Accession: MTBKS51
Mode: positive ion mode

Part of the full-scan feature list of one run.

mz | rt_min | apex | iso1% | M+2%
633.588 | 16.82 | 8.1e1 | - | -
411.361 | 16.82 | 7.5e1 | - | -
497.469 | 16.82 | 7.3e1 | - | -
526.528 | 16.82 | 6.8e1 | - | -
497.372 | 16.82 | 3.5e1 | - | -
451.389 | 16.83 | 1.2e2 | - | -
560.510 | 16.83 | 1.0e2 | - | -
518.462 | 16.83 | 8.5e1 | - | -
638.650 | 16.83 | 7.1e1 | - | -
647.587 | 16.83 | 6.7e1 | - | -
581.578 | 16.83 | 6.6e1 | - | -
663.471 | 16.83 | 5.4e1 | - | -
728.585 | 16.83 | 5.1e1 | - | -
555.570 | 16.83 | 4.4e1 | - | -
545.472 | 16.84 | 9.6e1 | - | -
450.396 | 16.84 | 7.7e1 | - | -
313.236 | 16.84 | 6.6e1 | - | -
668.575 | 16.84 | 5.6e1 | - | -
621.418 | 16.84 | 3.8e1 | - | -
455.387 | 16.84 | 1.0e2 | - | -
599.513 | 16.84 | 9.5e1 | - | -
513.422 | 16.84 | 9.0e1 | - | -
698.601 | 16.84 | 8.0e1 | - | -
644.611 | 16.84 | 7.3e1 | - | -
405.314 | 16.84 | 5.1e1 | - | -
834.257 | 16.84 | 4.4e1 | - | -
384.353 | 16.84 | 3.2e1 | - | -
393.315 | 16.85 | 1.2e2 | - | -
546.483 | 16.85 | 1.1e2 | - | -
662.634 | 16.85 | 1.0e2 | - | -
507.455 | 16.85 | 1.0e2 | - | -
582.593 | 16.85 | 9.2e1 | - | -
744.588 | 16.85 | 8.7e1 | - | -
541.441 | 16.85 | 7.8e1 | - | -
585.490 | 16.85 | 7.5e1 | - | -
707.508 | 16.85 | 6.1e1 | - | -
434.367 | 16.85 | 4.6e1 | - | -
427.398 | 16.85 | 3.8e1 | - | -
789.603 | 16.85 | 3.3e1 | - | -
452.398 | 16.86 | 1.0e2 | - | -
583.480 | 16.86 | 7.8e1 | - | -
539.527 | 16.86 | 6.4e1 | - | -
379.303 | 16.87 | 1.2e2 | - | -
549.494 | 16.87 | 1.1e2 | - | -
659.532 | 16.87 | 1.0e2 | - | -
626.541 | 16.87 | 8.9e1 | - | -
486.387 | 16.87 | 5.6e1 | - | -
692.680 | 16.87 | 5.1e1 | - | -
470.466 | 16.87 | 4.3e1 | - | -
598.521 | 16.88 | 9.5e1 | - | -
422.363 | 16.88 | 8.0e1 | - | -
624.642 | 16.88 | 6.7e1 | - | -
419.334 | 16.88 | 6.4e1 | - | -
381.316 | 16.88 | 5.9e1 | - | -
460.375 | 16.88 | 5.6e1 | - | -
635.441 | 16.88 | 4.4e1 | - | -
373.239 | 16.88 | 3.6e1 | - | -
718.529 | 16.88 | 3.5e1 | - | -
730.558 | 16.88 | 3.5e1 | - | -
480.430 | 16.89 | 1.1e2 | - | -
473.374 | 16.89 | 1.0e2 | - | -
684.571 | 16.89 | 1.0e2 | - | -
554.562 | 16.89 | 8.7e1 | - | -
630.593 | 16.89 | 8.1e1 | - | -
663.479 | 16.89 | 6.4e1 | - | -
687.595 | 16.89 | 6.4e1 | - | -
476.414 | 16.89 | 5.6e1 | - | -
784.636 | 16.89 | 3.2e1 | - | -
543.447 | 16.90 | 1.1e2 | - | -
520.477 | 16.90 | 1.1e2 | - | -
463.392 | 16.90 | 1.0e2 | - | -
452.406 | 16.90 | 8.6e1 | - | -
514.429 | 16.90 | 7.9e1 | - | -
654.588 | 16.90 | 6.6e1 | - | -
354.284 | 16.90 | 6.1e1 | - | -
690.681 | 16.90 | 6.0e1 | - | -
355.288 | 16.90 | 5.4e1 | - | -
322.296 | 16.90 | 4.2e1 | - | -
704.701 | 16.90 | 4.0e1 | - | -
702.555 | 16.90 | 1.2e2 | - | -
535.489 | 16.90 | 1.1e2 | - | -
588.537 | 16.90 | 1.0e2 | - | -
510.494 | 16.90 | 1.0e2 | - | -
527.427 | 16.90 | 9.9e1 | - | -
499.398 | 16.90 | 9.8e1 | - | -
423.354 | 16.90 | 9.3e1 | - | -
551.520 | 16.90 | 9.0e1 | - | -
851.266 | 16.90 | 8.7e1 | - | -
701.565 | 16.90 | 7.2e1 | - | -
699.582 | 16.90 | 7.1e1 | - | -
397.337 | 16.90 | 6.1e1 | - | -
367.312 | 16.90 | 5.5e1 | - | -
618.589 | 16.91 | 1.2e2 | - | -
499.402 | 16.91 | 8.7e1 | - | -
429.312 | 16.91 | 7.6e1 | - | -
672.535 | 16.91 | 7.6e1 | - | -
555.454 | 16.91 | 6.8e1 | - | -
712.625 | 16.91 | 6.3e1 | - | -
678.680 | 16.91 | 5.4e1 | - | -
772.590 | 16.91 | 3.9e1 | - | -
736.599 | 16.91 | 3.7e1 | - | -
548.505 | 16.92 | 1.2e2 | - | -
508.474 | 16.92 | 1.1e2 | - | -
850.259 | 16.92 | 9.7e1 | - | -
469.375 | 16.92 | 7.6e1 | - | -
852.257 | 16.92 | 7.6e1 | - | -
467.423 | 16.92 | 7.6e1 | - | -
685.567 | 16.92 | 7.2e1 | - | -
408.356 | 16.92 | 6.7e1 | - | -
672.647 | 16.92 | 5.9e1 | - | -
551.436 | 16.92 | 5.2e1 | - | -
359.235 | 16.92 | 4.9e1 | - | -
587.498 | 16.93 | 1.0e2 | - | -
603.534 | 16.93 | 9.5e1 | - | -
493.435 | 16.93 | 9.5e1 | - | -
558.485 | 16.93 | 8.5e1 | - | -
495.460 | 16.93 | 8.1e1 | - | -
669.556 | 16.93 | 7.5e1 | - | -
527.523 | 16.93 | 3.8e1 | - | -
565.521 | 16.94 | 1.2e2 | - | -
487.376 | 16.94 | 9.9e1 | - | -
626.555 | 16.94 | 8.9e1 | - | -
519.463 | 16.94 | 8.5e1 | - | -
643.546 | 16.94 | 7.9e1 | - | -
530.448 | 16.94 | 7.8e1 | - | -
504.445 | 16.94 | 7.5e1 | - | -
567.548 | 16.94 | 7.5e1 | - | -
717.563 | 16.94 | 5.6e1 | - | -
547.377 | 16.94 | 5.1e1 | - | -
597.615 | 16.94 | 4.2e1 | - | -
369.325 | 16.94 | 3.2e1 | - | -
507.465 | 16.95 | 8.6e1 | - | -
380.320 | 16.95 | 8.5e1 | - | -
650.647 | 16.95 | 8.5e1 | - | -
610.615 | 16.95 | 7.4e1 | - | -
541.135 | 16.95 | 7.1e1 | - | -
453.410 | 16.95 | 6.6e1 | - | -
402.290 | 16.95 | 5.3e1 | - | -
403.303 | 16.95 | 5.3e1 | - | -
556.570 | 16.95 | 4.1e1 | - | -
352.299 | 16.95 | 4.1e1 | - | -
622.623 | 16.95 | 1.1e2 | - | -
473.366 | 16.95 | 9.6e1 | - | -
465.411 | 16.95 | 9.0e1 | - | -
488.405 | 16.95 | 8.2e1 | - | -
540.450 | 16.95 | 7.3e1 | - | -
668.585 | 16.95 | 6.7e1 | - | -
519.141 | 16.95 | 6.3e1 | - | -
511.405 | 16.95 | 6.0e1 | - | -
557.102 | 16.95 | 5.5e1 | - | -
688.513 | 16.95 | 5.1e1 | - | -
384.346 | 16.95 | 3.5e1 | - | -
389.280 | 16.95 | 3.3e1 | - | -
550.187 | 16.96 | 1.0e2 | - | -
616.579 | 16.96 | 9.7e1 | - | -
662.640 | 16.96 | 9.0e1 | - | -
646.620 | 16.96 | 8.8e1 | - | -
747.574 | 16.96 | 5.9e1 | - | -
832.244 | 16.96 | 5.9e1 | - | -
833.255 | 16.96 | 5.3e1 | - | -
498.506 | 16.96 | 5.2e1 | - | -
635.626 | 16.96 | 5.2e1 | - | -
834.238 | 16.96 | 4.7e1 | - | -
552.184 | 16.96 | 4.7e1 | - | -
761.585 | 16.96 | 3.2e1 | - | -
555.460 | 16.97 | 7.6e1 | - | -
716.562 | 16.97 | 6.8e1 | - | -
726.627 | 16.97 | 6.7e1 | - | -
921.721 | 16.97 | 5.1e1 | - | -
834.607 | 16.97 | 3.4e1 | - | -
527.534 | 16.97 | 3.3e1 | - | -
547.491 | 16.98 | 1.0e2 | - | -
671.560 | 16.98 | 6.5e1 | - | -
710.621 | 16.98 | 4.3e1 | - | -
487.385 | 16.99 | 1.0e2 | - | -
789.469 | 16.99 | 9.8e1 | - | -
425.375 | 16.99 | 8.7e1 | - | -
472.379 | 16.99 | 4.5e1 | - | -
702.680 | 16.99 | 4.3e1 | - | -
764.543 | 17.00 | 9.7e1 | - | -
599.505 | 17.00 | 8.0e1 | - | -
533.369 | 17.00 | 6.4e1 | - | -
527.438 | 17.01 | 1.1e2 | - | -
702.541 | 17.01 | 1.1e2 | - | -
583.493 | 17.01 | 9.2e1 | - | -
525.508 | 17.01 | 9.1e1 | - | -
699.571 | 17.01 | 7.5e1 | - | -
641.531 | 17.01 | 6.5e1 | - | -
707.500 | 17.01 | 5.8e1 | - | -
751.534 | 17.01 | 5.2e1 | - | -
920.710 | 17.01 | 5.2e1 | - | -
555.568 | 17.01 | 4.1e1 | - | -
195.120 | 17.01 | 3.3e1 | - | -
414.282 | 17.01 | 3.2e1 | - | -
636.630 | 17.01 | 1.0e2 | - | -
627.537 | 17.01 | 8.8e1 | - | -
439.394 | 17.01 | 7.2e1 | - | -
667.532 | 17.01 | 4.0e1 | - | -
906.733 | 17.01 | 3.4e1 | - | -
616.482 | 17.02 | 1.1e2 | - | -
545.459 | 17.02 | 1.0e2 | - | -
532.477 | 17.02 | 9.7e1 | - | -
619.589 | 17.02 | 7.2e1 | - | -
716.235 | 17.02 | 6.5e1 | - | -
368.313 | 17.02 | 5.8e1 | - | -
733.571 | 17.02 | 4.9e1 | - | -
558.477 | 17.03 | 1.0e2 | - | -
453.404 | 17.03 | 7.3e1 | - | -
728.608 | 17.03 | 6.5e1 | - | -
460.366 | 17.03 | 5.8e1 | - | -
434.365 | 17.03 | 5.7e1 | - | -
717.233 | 17.03 | 5.6e1 | - | -
718.232 | 17.03 | 4.5e1 | - | -
834.247 | 17.03 | 4.1e1 | - | -
663.660 | 17.03 | 4.0e1 | - | -
691.680 | 17.03 | 3.5e1 | - | -
560.494 | 17.04 | 1.1e2 | - | -
481.433 | 17.04 | 1.1e2 | - | -
540.539 | 17.04 | 1.0e2 | - | -
644.500 | 17.04 | 8.3e1 | - | -
596.496 | 17.04 | 8.3e1 | - | -
612.189 | 17.04 | 6.9e1 | - | -
660.507 | 17.04 | 5.3e1 | - | -
625.644 | 17.04 | 4.4e1 | - | -
648.641 | 17.05 | 1.1e2 | - | -
588.545 | 17.05 | 1.1e2 | - | -
449.378 | 17.05 | 1.0e2 | - | -
568.470 | 17.05 | 9.7e1 | - | -
394.338 | 17.05 | 8.5e1 | - | -
380.324 | 17.05 | 8.1e1 | - | -
677.664 | 17.05 | 7.6e1 | - | -
920.727 | 17.05 | 6.9e1 | 65 | -
687.562 | 17.05 | 6.4e1 | - | -
704.530 | 17.05 | 5.8e1 | - | -
747.566 | 17.05 | 5.8e1 | - | -
409.348 | 17.05 | 4.7e1 | - | -
737.577 | 17.05 | 4.6e1 | - | -
228.195 | 17.06 | 1.2e2 | - | -
639.552 | 17.06 | 1.2e2 | - | -
451.392 | 17.06 | 1.1e2 | - | -
530.444 | 17.06 | 1.1e2 | - | -
642.557 | 17.06 | 1.1e2 | - | -
513.415 | 17.06 | 1.1e2 | - | -
559.476 | 17.06 | 1.1e2 | - | -
466.417 | 17.06 | 1.1e2 | - | -
558.486 | 17.06 | 9.7e1 | - | -
579.557 | 17.06 | 9.3e1 | - | -
321.314 | 17.06 | 9.1e1 | - | -
464.409 | 17.06 | 8.8e1 | - | -
423.358 | 17.06 | 8.8e1 | - | -
682.564 | 17.06 | 7.2e1 | - | -
446.346 | 17.06 | 6.9e1 | - | -
637.631 | 17.06 | 6.3e1 | - | -
406.334 | 17.06 | 6.1e1 | - | -
352.308 | 17.06 | 5.8e1 | - | -
433.354 | 17.06 | 5.5e1 | - | -
758.587 | 17.06 | 4.0e1 | - | -
251.187 | 17.06 | 3.7e1 | - | -
570.600 | 17.06 | 3.7e1 | - | -
480.431 | 17.06 | 1.2e2 | - | -
547.489 | 17.06 | 1.1e2 | - | -
493.438 | 17.06 | 1.1e2 | - | -
629.524 | 17.06 | 1.1e2 | - | -
479.419 | 17.06 | 1.1e2 | - | -
490.420 | 17.06 | 9.3e1 | - | -
577.538 | 17.06 | 9.2e1 | - | -
627.526 | 17.06 | 7.7e1 | - | -
502.410 | 17.06 | 7.5e1 | - | -
744.592 | 17.06 | 6.8e1 | - | -
581.478 | 17.06 | 6.6e1 | - | -
745.591 | 17.06 | 6.4e1 | - | -
369.315 | 17.06 | 5.2e1 | - | -
833.246 | 17.06 | 4.8e1 | - | -
479.427 | 17.07 | 1.0e2 | - | -
582.595 | 17.07 | 1.0e2 | - | -
436.382 | 17.07 | 9.7e1 | - | -
644.487 | 17.07 | 7.8e1 | - | -
457.350 | 17.07 | 6.7e1 | - | -
630.482 | 17.07 | 6.0e1 | - | -
313.236 | 17.07 | 5.9e1 | - | -
725.616 | 17.07 | 5.5e1 | - | -
377.310 | 17.07 | 4.7e1 | - | -
569.593 | 17.07 | 4.5e1 | - | -
684.200 | 17.07 | 3.4e1 | - | -
484.495 | 17.07 | 3.3e1 | - | -
650.651 | 17.08 | 1.1e2 | - | -
555.454 | 17.08 | 1.0e2 | - | -
439.392 | 17.08 | 9.7e1 | - | -
701.577 | 17.08 | 9.3e1 | - | -
476.411 | 17.08 | 9.2e1 | - | -
405.320 | 17.08 | 8.7e1 | - | -
489.334 | 17.08 | 8.1e1 | - | -
554.432 | 17.08 | 7.1e1 | - | -
448.381 | 17.08 | 6.9e1 | - | -
417.309 | 17.08 | 6.8e1 | - | -
663.476 | 17.08 | 6.1e1 | - | -
312.328 | 17.08 | 6.0e1 | - | -
705.518 | 17.08 | 5.6e1 | - | -
630.470 | 17.08 | 5.2e1 | - | -
349.292 | 17.08 | 4.6e1 | - | -
763.535 | 17.08 | 4.3e1 | - | -
569.471 | 17.09 | 1.2e2 | - | -
559.484 | 17.09 | 1.1e2 | - | -
518.461 | 17.09 | 9.5e1 | - | -
450.397 | 17.09 | 9.5e1 | - | -
437.380 | 17.09 | 9.0e1 | - | -
726.631 | 17.09 | 8.3e1 | - | -
481.441 | 17.09 | 8.1e1 | - | -
685.577 | 17.09 | 8.0e1 | - | -
397.332 | 17.09 | 7.2e1 | - | -
509.376 | 17.09 | 6.1e1 | - | -
688.668 | 17.09 | 5.9e1 | - | -
481.338 | 17.09 | 5.8e1 | - | -
431.327 | 17.09 | 4.7e1 | - | -
103.958 | 17.09 | 3.9e1 | - | -
466.414 | 17.10 | 1.1e2 | - | -
477.411 | 17.10 | 1.0e2 | - | -
537.510 | 17.10 | 9.4e1 | - | -
640.555 | 17.10 | 9.3e1 | - | -
583.481 | 17.10 | 8.0e1 | - | -
672.527 | 17.10 | 7.5e1 | - | -
500.406 | 17.10 | 6.2e1 | - | -
461.290 | 17.10 | 3.4e1 | - | -
515.421 | 17.11 | 9.7e1 | - | -
703.553 | 17.11 | 9.0e1 | - | -
698.592 | 17.11 | 8.4e1 | - | -
422.365 | 17.11 | 8.2e1 | - | -
381.321 | 17.11 | 7.7e1 | - | -
367.311 | 17.11 | 6.7e1 | - | -
788.610 | 17.11 | 5.3e1 | - | -
692.694 | 17.11 | 4.9e1 | - | -
642.569 | 17.12 | 1.2e2 | - | -
452.403 | 17.12 | 1.2e2 | - | -
543.453 | 17.12 | 1.2e2 | - | -
463.399 | 17.12 | 1.1e2 | - | -
596.608 | 17.12 | 1.0e2 | - | -
641.545 | 17.12 | 9.3e1 | - | -
511.499 | 17.12 | 8.1e1 | - | -
470.451 | 17.12 | 6.2e1 | - | -
617.583 | 17.12 | 5.3e1 | - | -
215.129 | 17.12 | 5.0e1 | - | -
527.531 | 17.12 | 4.0e1 | - | -
523.488 | 17.12 | 1.1e2 | - | -
491.423 | 17.12 | 1.1e2 | - | -
533.469 | 17.12 | 1.1e2 | - | -
659.528 | 17.12 | 9.2e1 | - | -
453.407 | 17.12 | 8.7e1 | - | -
467.415 | 17.12 | 8.6e1 | - | -
596.505 | 17.12 | 8.4e1 | - | -
425.370 | 17.12 | 7.7e1 | - | -
639.537 | 17.12 | 7.5e1 | - | -
716.570 | 17.12 | 7.4e1 | - | -
533.372 | 17.12 | 7.1e1 | - | -
434.372 | 17.12 | 5.4e1 | - | -
427.396 | 17.12 | 4.7e1 | - | -
758.583 | 17.12 | 4.5e1 | - | -
832.258 | 17.12 | 4.5e1 | - | -
437.375 | 17.13 | 1.0e2 | - | -
541.446 | 17.13 | 9.4e1 | - | -
581.574 | 17.13 | 9.0e1 | - | -
407.332 | 17.13 | 8.0e1 | - | -
793.544 | 17.13 | 5.5e1 | - | -
355.291 | 17.13 | 5.0e1 | - | -
382.325 | 17.13 | 5.0e1 | - | -
554.556 | 17.14 | 1.2e2 | - | -
473.370 | 17.14 | 1.2e2 | - | -
465.409 | 17.14 | 1.1e2 | - | -
676.652 | 17.14 | 1.1e2 | - | -
217.105 | 17.14 | 8.9e1 | - | -
394.342 | 17.14 | 8.4e1 | - | -
540.437 | 17.14 | 7.6e1 | - | -
490.427 | 17.14 | 7.6e1 | - | -
688.541 | 17.14 | 7.1e1 | - | -
744.579 | 17.14 | 6.6e1 | - | -
403.304 | 17.14 | 6.6e1 | - | -
706.722 | 17.14 | 5.0e1 | - | -
732.554 | 17.14 | 4.8e1 | - | -
832.639 | 17.14 | 4.7e1 | - | -
636.637 | 17.15 | 1.1e2 | - | -
491.427 | 17.15 | 1.1e2 | - | -
568.467 | 17.15 | 9.1e1 | - | -
504.435 | 17.15 | 8.9e1 | - | -
626.540 | 17.15 | 8.4e1 | - | -
462.393 | 17.15 | 7.5e1 | - | -
760.588 | 17.15 | 5.3e1 | - | -
426.396 | 17.15 | 5.2e1 | - | -
723.477 | 17.15 | 3.7e1 | - | -
481.432 | 17.16 | 9.8e1 | - | -
633.597 | 17.16 | 8.7e1 | - | -
660.503 | 17.16 | 6.6e1 | - | -
472.378 | 17.16 | 6.4e1 | - | -
718.551 | 17.16 | 5.1e1 | - | -
646.616 | 17.17 | 1.2e2 | - | -
684.587 | 17.17 | 1.2e2 | - | -
530.450 | 17.17 | 1.0e2 | - | -
674.648 | 17.17 | 8.7e1 | - | -
383.330 | 17.17 | 6.8e1 | - | -
486.396 | 17.17 | 6.7e1 | - | -
695.579 | 17.17 | 6.4e1 | - | -
352.305 | 17.17 | 4.4e1 | - | -
